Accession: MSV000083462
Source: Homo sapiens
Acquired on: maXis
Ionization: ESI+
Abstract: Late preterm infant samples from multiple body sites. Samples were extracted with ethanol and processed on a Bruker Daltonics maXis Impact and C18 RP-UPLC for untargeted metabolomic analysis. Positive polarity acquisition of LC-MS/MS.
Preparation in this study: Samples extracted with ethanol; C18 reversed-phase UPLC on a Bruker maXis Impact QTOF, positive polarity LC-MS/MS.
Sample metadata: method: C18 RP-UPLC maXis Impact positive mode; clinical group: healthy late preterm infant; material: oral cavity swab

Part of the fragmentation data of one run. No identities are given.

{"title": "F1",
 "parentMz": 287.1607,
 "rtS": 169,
 "peaks": {"81.072": 29,"91.056": 34,"103.058": 41,"105.075": 35,"107.053": 306,"135.085": 176,"149.066": 28,"152.053": 32,"154.068": 37,"163.083": 209,"165.065": 43,"167.077": 999,"168.081": 187,"180.084": 35,"193.094": 62,"195.110": 165,"213.124": 28,"215.033": 33}}

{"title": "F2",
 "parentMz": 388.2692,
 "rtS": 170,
 "peaks": {"87.048": 33,"89.064": 999,"90.067": 51,"107.073": 35,"133.091": 845,"134.095": 41,"177.119": 231,"178.122": 20,"195.132": 25,"221.147": 25,"239.159": 21,"283.187": 21,"327.215": 23,"371.242": 92}}

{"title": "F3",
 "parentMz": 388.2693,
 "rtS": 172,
 "peaks": {"89.063": 999,"105.040": 69,"133.092": 615,"163.081": 64,"177.119": 186,"178.118": 55,"215.072": 60,"285.197": 66,"371.243": 80,"386.185": 51}}

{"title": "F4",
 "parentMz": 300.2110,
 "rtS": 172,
 "peaks": {"84.085": 180,"85.068": 109,"99.048": 401,"102.096": 311,"105.039": 91,"115.044": 151,"123.122": 549,"143.101": 866,"145.056": 584,"159.071": 750,"162.083": 89,"202.115": 885,"203.117": 91,"216.132": 999,"217.136": 87,"227.147": 213,"228.133": 100,"245.159": 311}}

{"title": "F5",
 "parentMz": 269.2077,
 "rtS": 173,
 "peaks": {"70.068": 999,"71.073": 43,"105.037": 47,"112.091": 275,"113.094": 30,"144.065": 30,"153.099": 27,"160.995": 34,"161.064": 34,"173.108": 27,"197.022": 32,"204.091": 31,"215.031": 59,"216.089": 30,"232.112": 35,"245.072": 29,"251.189": 55}}

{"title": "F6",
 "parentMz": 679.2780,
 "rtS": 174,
 "peaks": {"337.118": 534,"338.123": 94,"339.124": 23,"365.150": 999,"366.153": 186,"367.159": 32}}

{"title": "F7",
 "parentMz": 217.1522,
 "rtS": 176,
 "peaks": {"91.059": 92,"93.076": 85,"95.053": 61,"95.091": 115,"105.037": 215,"109.107": 253,"111.086": 48,"119.091": 58,"126.133": 67,"136.117": 139,"137.101": 210,"154.128": 999,"155.134": 90,"161.000": 45,"172.139": 99,"179.007": 69,"197.018": 124,"215.031": 264}}

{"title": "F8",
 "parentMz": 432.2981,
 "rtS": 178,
 "peaks": {"87.047": 55,"89.064": 759,"90.068": 28,"105.038": 33,"107.075": 34,"131.074": 30,"133.091": 999,"134.095": 92,"149.066": 39,"175.106": 42,"177.119": 315,"221.146": 62,"249.074": 28,"283.184": 40,"371.245": 31,"415.271": 146,"416.274": 44,"417.274": 30}}

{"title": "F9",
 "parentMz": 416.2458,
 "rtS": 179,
 "peaks": {"81.074": 50,"89.064": 280,"99.048": 35,"102.096": 67,"115.044": 96,"123.122": 310,"133.092": 225,"145.055": 314,"159.072": 195,"162.083": 43,"177.120": 69,"202.116": 999,"203.118": 106,"216.132": 573,"217.137": 44,"228.131": 58,"242.148": 41,"416.245": 228}}

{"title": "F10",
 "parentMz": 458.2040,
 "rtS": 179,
 "peaks": {"133.092": 172,"171.098": 58,"177.119": 58,"229.083": 46,"231.065": 41,"247.096": 97,"249.075": 64,"287.091": 40,"305.104": 92,"376.227": 58,"396.163": 77,"412.194": 49,"414.178": 52,"415.273": 63,"440.193": 541,"441.195": 153,"442.206": 117,"458.204": 999}}

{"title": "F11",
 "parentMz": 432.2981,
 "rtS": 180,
 "peaks": {"87.048": 80,"89.064": 999,"90.069": 55,"107.076": 26,"131.075": 29,"133.091": 943,"134.093": 56,"177.120": 292,"178.120": 21,"221.147": 43,"231.064": 21,"249.075": 43,"261.119": 26,"415.271": 129,"416.276": 24}}

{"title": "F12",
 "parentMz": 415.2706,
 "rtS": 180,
 "peaks": {"89.065": 776,"99.051": 103,"102.097": 85,"123.123": 281,"133.092": 688,"139.084": 90,"145.056": 414,"149.064": 117,"159.073": 121,"177.121": 94,"202.116": 999,"203.120": 98,"216.132": 269,"231.065": 87,"239.076": 138,"239.138": 228,"249.078": 166,"259.100": 135}}

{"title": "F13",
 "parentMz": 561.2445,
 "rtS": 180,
 "peaks": {"213.052": 100,"231.064": 383,"232.067": 34,"249.075": 739,"250.078": 69,"267.086": 23,"387.149": 999,"388.152": 179,"389.153": 34,"405.159": 50}}

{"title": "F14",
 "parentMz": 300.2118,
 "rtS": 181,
 "peaks": {"81.074": 218,"84.085": 197,"95.090": 122,"99.048": 154,"102.096": 859,"105.037": 95,"115.044": 114,"123.122": 493,"145.056": 510,"159.073": 192,"193.147": 280,"202.116": 999,"203.119": 98,"213.053": 352,"215.030": 108,"216.131": 238,"231.064": 807,"249.075": 643}}

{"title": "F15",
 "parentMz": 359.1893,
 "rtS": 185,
 "peaks": {"105.038": 237,"148.118": 40,"163.082": 293,"163.144": 110,"164.087": 21,"180.146": 33,"181.061": 53,"199.073": 298,"215.070": 23,"217.084": 783,"218.088": 66,"233.079": 66,"235.095": 999,"236.100": 105,"253.107": 30}}

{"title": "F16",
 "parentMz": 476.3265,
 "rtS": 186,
 "peaks": {"87.049": 58,"89.064": 983,"90.068": 45,"107.076": 32,"131.076": 25,"133.092": 999,"134.095": 63,"175.105": 38,"177.120": 428,"178.123": 23,"216.133": 40,"221.147": 50,"239.160": 22,"283.187": 22,"371.245": 20,"459.299": 171,"460.303": 41}}

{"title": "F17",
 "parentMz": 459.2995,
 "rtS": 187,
 "peaks": {"87.048": 95,"89.064": 934,"90.067": 40,"105.039": 53,"106.042": 33,"133.092": 999,"134.096": 95,"137.064": 32,"157.084": 31,"163.082": 29,"175.107": 35,"177.119": 247,"227.125": 41,"233.085": 34,"246.144": 36,"249.128": 34,"253.116": 62,"283.186": 29}}

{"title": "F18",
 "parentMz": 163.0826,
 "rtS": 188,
 "peaks": {"77.042": 67,"95.053": 162,"105.038": 434,"118.070": 55,"120.065": 60,"120.087": 999,"135.110": 154,"148.120": 95}}

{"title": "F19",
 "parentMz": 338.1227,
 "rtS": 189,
 "peaks": {"70.068": 186,"85.069": 175,"153.060": 205,"161.067": 235,"177.148": 320,"181.061": 239,"277.198": 361,"323.214": 594,"338.122": 999}}

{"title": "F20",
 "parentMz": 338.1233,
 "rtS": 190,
 "peaks": {"123.083": 125,"167.078": 142,"190.091": 132,"277.200": 142,"320.161": 135,"323.191": 151,"338.121": 999}}

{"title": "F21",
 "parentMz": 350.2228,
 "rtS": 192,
 "peaks": {"81.074": 92,"84.085": 78,"95.092": 62,"99.048": 123,"102.095": 171,"105.038": 112,"115.043": 65,"123.123": 274,"125.067": 98,"143.101": 408,"145.056": 490,"146.061": 62,"153.063": 112,"159.072": 282,"202.116": 999,"203.119": 87,"216.133": 438,"228.132": 103}}

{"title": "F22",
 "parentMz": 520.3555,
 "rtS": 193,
 "peaks": {"87.049": 55,"89.064": 741,"90.068": 27,"131.076": 37,"133.092": 999,"134.095": 64,"175.103": 21,"177.120": 311,"178.122": 28,"221.148": 61,"265.177": 25,"337.120": 32,"365.121": 20,"459.298": 21,"503.328": 138,"504.328": 34,"517.250": 120,"518.250": 45}}

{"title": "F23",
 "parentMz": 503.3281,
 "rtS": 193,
 "peaks": {"87.047": 54,"89.064": 999,"90.069": 41,"105.041": 36,"131.075": 38,"133.060": 26,"133.093": 673,"134.097": 36,"177.120": 273,"181.058": 59,"221.150": 32,"239.158": 27,"261.120": 42,"265.120": 32,"267.165": 34,"271.139": 32,"399.127": 38,"501.236": 27}}

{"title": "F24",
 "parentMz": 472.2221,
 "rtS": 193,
 "peaks": {"157.082": 17,"158.091": 40,"171.100": 61,"172.104": 13,"185.116": 11,"197.116": 11,"225.113": 21,"362.252": 11,"390.247": 61,"391.248": 12,"408.259": 41,"409.261": 17,"426.215": 28,"427.215": 9,"454.212": 440,"455.214": 116,"456.211": 31,"472.222": 999}}

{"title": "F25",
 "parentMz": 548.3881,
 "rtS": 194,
 "peaks": {"89.065": 61,"133.092": 108,"149.065": 30,"177.123": 63,"181.054": 29,"221.146": 29,"233.088": 102,"268.095": 27,"286.105": 35,"307.165": 64,"323.161": 110,"337.120": 999,"338.123": 172,"339.128": 37,"365.151": 40,"503.331": 52,"546.269": 40,"548.387": 84}}

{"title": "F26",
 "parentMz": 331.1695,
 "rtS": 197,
 "peaks": {"105.039": 230,"129.075": 29,"137.066": 142,"149.067": 999,"150.071": 94,"151.082": 78,"157.072": 39,"167.094": 34,"189.100": 32,"195.090": 50,"221.071": 29,"221.107": 33,"225.098": 32,"227.117": 58,"253.097": 59,"253.132": 37,"267.116": 27,"285.125": 33}}

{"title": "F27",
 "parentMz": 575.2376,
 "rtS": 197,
 "peaks": {"149.066": 56,"167.080": 36,"181.058": 91,"233.092": 38,"249.124": 110,"250.126": 76,"251.132": 38,"261.122": 96,"265.155": 59,"337.120": 182,"338.123": 32,"365.154": 158,"366.151": 35,"495.187": 45,"571.352": 31,"572.347": 165,"573.351": 32,"575.237": 999}}

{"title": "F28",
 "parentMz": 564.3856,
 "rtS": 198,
 "peaks": {"87.049": 56,"89.065": 624,"90.068": 32,"107.075": 21,"131.077": 41,"133.092": 999,"134.096": 59,"175.105": 33,"177.121": 387,"178.125": 37,"221.148": 74,"265.177": 34,"337.119": 51,"365.153": 21,"503.329": 24,"547.359": 187,"548.362": 64,"564.384": 50}}

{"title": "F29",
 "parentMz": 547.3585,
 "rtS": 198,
 "peaks": {"87.049": 107,"89.064": 604,"90.067": 28,"131.076": 38,"133.092": 999,"134.096": 82,"175.107": 52,"177.121": 269,"178.125": 25,"181.058": 69,"221.149": 41,"233.090": 56,"249.123": 30,"285.144": 28,"307.167": 48,"337.120": 409,"338.124": 84,"545.223": 93}}

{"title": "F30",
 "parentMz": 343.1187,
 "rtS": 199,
 "peaks": {"81.039": 42,"81.072": 41,"84.084": 36,"105.039": 849,"106.045": 42,"123.051": 67,"123.124": 44,"130.128": 290,"140.055": 113,"153.062": 102,"163.083": 915,"164.085": 96,"171.073": 65,"181.059": 999,"182.063": 102,"193.139": 35,"199.074": 40,"341.206": 77}}
